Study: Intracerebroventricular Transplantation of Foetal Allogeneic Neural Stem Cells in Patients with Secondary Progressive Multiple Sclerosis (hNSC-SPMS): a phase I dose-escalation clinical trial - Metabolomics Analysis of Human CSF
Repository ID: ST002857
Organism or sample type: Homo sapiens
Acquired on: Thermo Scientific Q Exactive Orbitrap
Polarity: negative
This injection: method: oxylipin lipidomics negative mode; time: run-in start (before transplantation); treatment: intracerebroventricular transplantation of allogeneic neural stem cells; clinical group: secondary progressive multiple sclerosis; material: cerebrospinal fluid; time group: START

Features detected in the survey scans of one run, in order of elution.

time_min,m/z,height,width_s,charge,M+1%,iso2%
4.95,713.054,2.8e4,2,-,-,-
4.95,541.037,2.1e4,3,-,-,-
4.96,583.029,5.9e4,3,1,54,33
4.96,341.270,2.9e4,3,-,-,-
4.96,176.082,2.3e4,17,-,-,-
4.96,204.940,2.2e4,23,-,-,-
4.96,551.112,2.1e4,2,-,-,-
4.97,261.135,6.7e4,2,-,-,-
4.97,647.108,4.0e4,3,1,48,63
4.97,270.215,2.9e4,7,-,-,-
4.97,289.937,2.6e4,19,-,-,-
4.97,224.999,2.2e4,4,-,-,-
4.97,208.976,2.1e4,3,-,-,-
4.97,307.195,9.6e4,3,1,24,-
4.97,635.426,4.7e4,4,-,-,-
4.98,381.232,1.3e5,3,1,24,-
4.98,627.496,3.0e4,3,-,-,-
4.98,157.050,2.2e4,12,-,-,-
4.98,585.449,2.1e4,4,-,-,-
4.99,238.677,3.7e4,5,-,-,-
4.99,633.058,2.3e4,2,-,-,-
4.99,636.429,2.3e4,4,-,-,-
4.99,416.980,2.0e4,9,-,-,-
5.00,597.081,1.8e5,3,1,48,33
5.00,643.087,5.4e4,3,1,47,-
5.00,472.328,4.4e4,3,-,-,-
5.00,309.084,2.2e4,2,-,-,-
5.00,158.892,2.2e4,22,-,-,-
5.00,423.074,1.5e5,3,1,28,44
5.00,425.258,6.0e4,3,1,28,-
5.00,237.044,2.3e4,3,-,-,-
5.00,727.444,2.3e4,2,-,-,-
5.01,499.072,2.0e5,3,1,38,59
5.01,477.129,3.1e4,5,-,-,-
5.01,526.091,2.5e4,2,-,-,-
5.02,419.051,3.2e5,2,1,28,18
5.02,343.053,2.4e5,2,1,19,12
5.02,441.033,1.9e5,3,1,31,19
5.02,228.966,1.6e5,2,-,-,-
5.02,271.013,9.0e4,2,-,-,-
5.02,553.127,8.4e4,3,-,-,-
5.02,302.005,7.6e4,2,-,-,-
5.02,377.038,6.7e4,2,-,-,-
5.02,303.002,5.0e4,2,-,-,-
5.02,469.284,3.3e4,3,-,-,-
5.02,229.965,2.9e4,2,-,-,-
5.02,373.798,2.8e4,2,-,-,-
5.02,503.067,2.7e4,2,-,-,-
5.02,281.249,2.5e4,4,-,-,-
5.02,389.059,2.4e4,2,-,-,-
5.02,255.233,2.1e5,8,1,15,-
5.02,347.244,1.3e5,2,1,25,-
5.02,544.386,1.3e5,2,1,30,-
5.02,224.032,9.0e4,6,-,-,-
5.02,463.234,6.2e4,25,-,-,-
5.02,227.201,5.8e4,3,-,-,-
5.02,337.215,4.8e4,2,-,-,-
5.02,347.011,4.7e4,2,-,-,-
5.02,446.161,3.2e4,3,-,-,-
5.02,303.989,3.1e4,14,-,-,-
5.02,116.920,3.0e4,13,-,-,-
5.02,351.252,2.8e4,3,-,-,-
5.02,512.237,2.7e4,23,-,-,-
5.02,417.211,2.6e4,7,-,-,-
5.02,160.973,2.5e4,14,-,-,-
5.02,248.080,2.1e4,6,-,-,-
5.02,241.217,2.1e4,11,-,-,-
5.03,226.006,1.9e5,4,1,8,-
5.03,227.004,1.3e5,6,-,-,-
5.03,283.264,1.3e5,3,1,20,-
5.03,223.376,8.2e4,5,-,-,-
5.03,593.454,7.9e4,3,1,29,-
5.03,299.202,5.7e4,2,-,-,-
5.03,323.220,5.4e4,3,-,-,-
5.03,143.045,5.1e4,25,-,-,-
5.03,634.334,4.4e4,2,-,-,-
5.03,452.278,3.6e4,3,-,-,-
5.03,506.325,3.4e4,2,-,-,-
5.03,451.058,3.3e4,7,-,-,-
5.03,556.318,2.9e4,2,-,-,-
5.03,247.119,2.7e4,2,-,-,-
5.03,166.086,3.6e4,24,-,-,-
5.03,653.407,3.0e4,2,1,57,-
5.03,701.165,2.6e4,2,-,-,-
5.03,432.033,2.5e4,7,-,-,-
5.03,611.133,2.1e4,2,-,-,-
5.04,647.110,2.5e5,2,1,56,71
5.04,509.101,1.1e5,4,-,-,-
5.04,613.075,7.2e4,3,1,53,50
5.04,429.286,4.4e4,2,-,-,-
5.04,233.028,3.6e4,2,-,-,-
5.04,674.129,3.1e4,3,1,63,43
5.04,291.016,2.9e4,3,-,-,-
5.04,159.008,2.8e4,3,-,-,-
5.04,393.105,2.1e4,5,-,-,-
5.05,569.068,1.4e5,3,1,42,31
5.05,307.047,6.9e4,3,-,-,-
5.05,559.039,4.9e4,3,1,49,50
5.05,434.012,2.3e4,11,-,-,-
5.05,356.187,2.1e4,3,-,-,-
